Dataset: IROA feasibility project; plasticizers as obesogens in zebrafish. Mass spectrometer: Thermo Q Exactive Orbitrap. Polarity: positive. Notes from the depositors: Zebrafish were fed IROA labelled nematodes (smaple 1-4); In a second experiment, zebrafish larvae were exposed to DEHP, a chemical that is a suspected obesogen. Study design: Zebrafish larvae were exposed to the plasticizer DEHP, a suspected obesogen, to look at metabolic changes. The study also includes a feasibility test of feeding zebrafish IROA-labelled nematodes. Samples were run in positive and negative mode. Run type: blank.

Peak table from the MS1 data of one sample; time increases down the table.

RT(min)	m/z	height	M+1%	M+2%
14.75	385.290	7.2e4	26	-
14.77	90.507	3.2e4	-	-
14.77	83.056	2.8e4	-	-
14.77	273.206	1.7e4	-	-
14.78	405.262	1.6e4	-	-
14.79	421.351	6.9e4	28	-
14.79	443.333	1.2e5	27	7
14.79	85.076	5.7e4	-	-
14.79	213.185	4.8e4	-	-
14.79	187.169	3.3e4	-	-
14.79	853.244	2.3e4	-	-
14.79	129.091	1.8e4	-	-
14.79	71.085	1.7e4	-	-
14.80	81.520	8.0e4	-	-
14.80	90.507	3.2e4	-	-
14.81	85.076	6.1e4	-	-
14.81	253.215	2.8e4	-	-
14.81	271.226	2.7e4	-	-
14.81	855.204	2.1e4	-	-
14.82	81.520	6.8e4	-	-
14.82	508.188	5.4e4	47	29
14.82	191.070	2.4e4	-	-
14.83	303.252	6.4e4	22	-
14.83	224.063	4.7e4	-	-
14.83	225.059	2.8e4	-	-
14.83	281.049	1.9e4	-	-
14.83	91.027	1.8e4	-	-
14.83	73.044	1.6e4	-	-
14.83	192.067	1.6e4	-	-
14.83	494.173	3.8e4	-	-
14.83	501.087	2.5e4	-	-
14.83	449.115	2.1e4	-	-
14.83	495.170	1.6e4	-	-
14.83	285.242	3.6e4	-	-
14.83	856.207	1.9e4	-	-
14.83	168.055	1.6e4	-	-
14.84	319.283	1.3e5	21	-
14.84	341.265	1.2e5	19	-
14.84	227.199	5.7e4	-	-
14.84	85.076	5.5e4	-	-
14.84	90.507	2.8e4	-	-
14.84	71.085	1.9e4	-	-
14.84	119.086	1.7e4	-	-
14.84	364.342	1.6e4	-	-
14.85	851.252	4.2e4	-	-
14.85	852.253	3.7e4	-	-
14.85	209.190	2.0e4	-	-
14.85	84.058	5.0e4	-	-
14.85	527.434	2.1e4	-	-
14.85	195.122	1.8e4	-	-
14.86	85.101	3.1e4	-	-
14.86	71.085	2.8e4	-	-
14.87	850.252	5.4e4	-	-
14.87	210.221	4.5e4	14	-
14.87	434.465	3.4e4	29	-
14.87	90.507	3.3e4	-	-
14.87	169.195	2.1e4	-	-
14.87	452.356	1.7e4	-	-
14.88	97.076	6.4e4	-	-
14.88	344.225	1.8e4	-	-
14.89	381.260	1.7e4	-	-
14.89	239.201	2.7e4	-	-
14.90	238.198	8.4e4	-	-
14.90	74.060	1.2e5	-	-
14.90	329.210	4.6e4	-	-
14.90	433.992	3.5e4	-	-
14.91	344.315	2.5e4	-	-
14.91	405.262	2.4e4	31	-
14.91	445.253	1.8e4	-	-
14.91	312.257	1.7e4	-	-
14.93	83.056	2.4e4	-	-
14.93	223.884	1.7e4	-	-
14.94	287.222	1.6e4	-	-
14.94	434.468	3.7e4	-	-
14.94	487.357	2.0e4	-	-
14.95	292.283	9.7e4	22	-
14.95	91.028	1.6e4	-	-
14.95	151.096	5.5e4	-	-
14.95	408.329	1.6e4	-	-
14.96	378.355	2.3e4	-	-
14.96	71.085	2.0e4	-	-
14.97	299.257	1.1e5	19	-
14.97	84.058	4.2e4	-	-
14.97	141.091	3.0e4	-	-
14.97	454.278	2.3e4	-	-
14.97	321.239	2.2e4	-	-
14.97	83.041	3.4e4	-	-
14.97	83.056	3.3e4	-	-
14.97	352.332	1.7e4	-	-
14.98	367.188	1.8e4	-	-
14.99	81.521	5.6e4	-	-
14.99	339.289	4.2e4	24	-
14.99	261.183	7.7e4	19	-
15.01	85.076	4.9e4	-	-
15.01	242.248	2.3e4	-	-
15.02	381.261	1.8e4	-	-
15.03	83.080	3.4e4	-	-
15.03	90.507	3.2e4	-	-
15.03	81.520	5.4e4	-	-
15.04	85.076	7.4e4	-	-
15.05	309.203	3.7e4	19	-
15.05	287.221	3.0e4	-	-
15.05	90.977	9.1e4	-	-
15.05	304.248	4.2e4	-	-
15.05	218.072	2.8e4	-	-
15.05	132.531	2.5e4	-	-
15.05	403.231	1.3e5	23	-
15.05	425.216	4.4e4	23	-
15.05	329.160	1.7e4	-	-
15.06	84.058	4.8e4	-	-
15.06	89.506	2.6e4	-	-
15.06	253.252	2.0e4	-	-
15.07	306.299	9.1e4	24	-
15.07	107.070	3.8e4	-	-
15.08	289.273	1.1e5	19	-
15.08	301.215	6.5e4	21	-
15.08	85.076	5.6e4	-	-
15.08	526.430	2.4e4	-	-
15.08	311.255	1.1e5	19	-
15.08	84.057	4.5e4	-	-
15.09	299.256	8.6e4	18	-
15.09	255.232	4.1e4	-	-
15.09	321.240	1.9e4	-	-
15.10	84.058	4.8e4	-	-
15.10	90.507	3.0e4	-	-
15.10	269.190	2.6e4	-	-
15.11	268.081	3.1e4	-	-
15.11	112.519	1.6e4	-	-
15.12	365.153	2.7e4	-	-
15.12	81.520	5.4e4	-	-
15.12	394.256	3.4e4	26	-
15.13	71.085	3.9e4	-	-
15.13	219.065	3.9e4	-	-
15.13	366.226	1.0e5	21	-
15.13	271.227	3.6e4	-	-
15.13	113.132	2.3e4	-	-
15.13	113.071	1.9e4	-	-
15.14	253.215	3.3e4	-	-
15.15	998.281	1.8e4	-	-
15.15	434.468	4.1e4	-	-
15.16	285.279	3.3e4	-	-
15.16	482.406	2.6e4	30	-
15.17	81.520	4.6e4	-	-
15.17	90.507	2.7e4	-	-
15.17	197.190	2.5e4	-	-
15.17	628.193	1.9e4	-	-
15.17	722.576	1.6e4	-	-
15.18	322.271	1.8e4	-	-
15.18	300.289	1.2e5	23	-
15.18	84.058	4.7e4	-	-
15.19	85.076	7.2e4	-	-
15.19	253.288	5.9e4	-	-
15.19	183.210	1.8e4	-	-
15.20	280.161	2.2e4	-	-
15.20	467.318	1.9e4	-	-
15.20	167.034	2.8e4	-	-
15.20	71.085	2.6e4	-	-
15.21	443.238	1.3e5	26	-
15.21	438.284	8.6e4	32	-
15.21	143.106	5.5e4	-	-
15.21	403.247	5.5e4	22	-
15.21	312.325	4.1e4	30	-
15.21	83.056	2.7e4	-	-
15.21	466.316	2.1e4	-	-
15.22	85.076	5.7e4	-	-
15.22	433.992	4.2e4	-	-
15.23	280.263	5.2e4	22	-
15.23	81.521	4.4e4	-	-
15.24	252.159	1.7e4	-	-
15.24	99.117	1.6e4	-	-
15.25	84.057	4.8e4	-	-
15.26	438.380	3.6e4	28	-
15.26	424.307	4.4e4	30	-
15.26	452.337	3.9e4	23	-
15.26	71.085	2.7e4	-	-
15.26	465.331	1.7e4	-	-
15.26	443.331	1.7e4	-	-
15.27	90.507	3.4e4	-	-
15.27	103.955	2.9e4	-	-
15.27	113.517	2.6e4	-	-
15.27	89.008	2.3e4	-	-
15.27	998.281	1.8e4	-	-
15.27	181.988	1.7e4	-	-
15.27	94.040	1.6e4	-	-
15.27	129.127	1.9e4	-	-
15.28	97.076	6.3e4	-	-
15.29	102.535	2.7e4	-	-
15.30	394.204	1.9e4	-	-
15.31	84.058	4.6e4	-	-
15.32	90.526	1.1e5	-	-
15.33	90.507	2.6e4	-	-
15.33	283.262	3.8e4	21	-
15.33	776.227	2.5e4	-	-
15.34	123.080	1.9e4	-	-
15.34	113.071	1.7e4	-	-
15.34	83.056	2.9e4	-	-
15.34	377.324	2.3e4	-	-
15.34	357.349	2.1e4	-	-
15.35	97.076	5.9e4	-	-
15.36	85.076	8.6e4	-	-
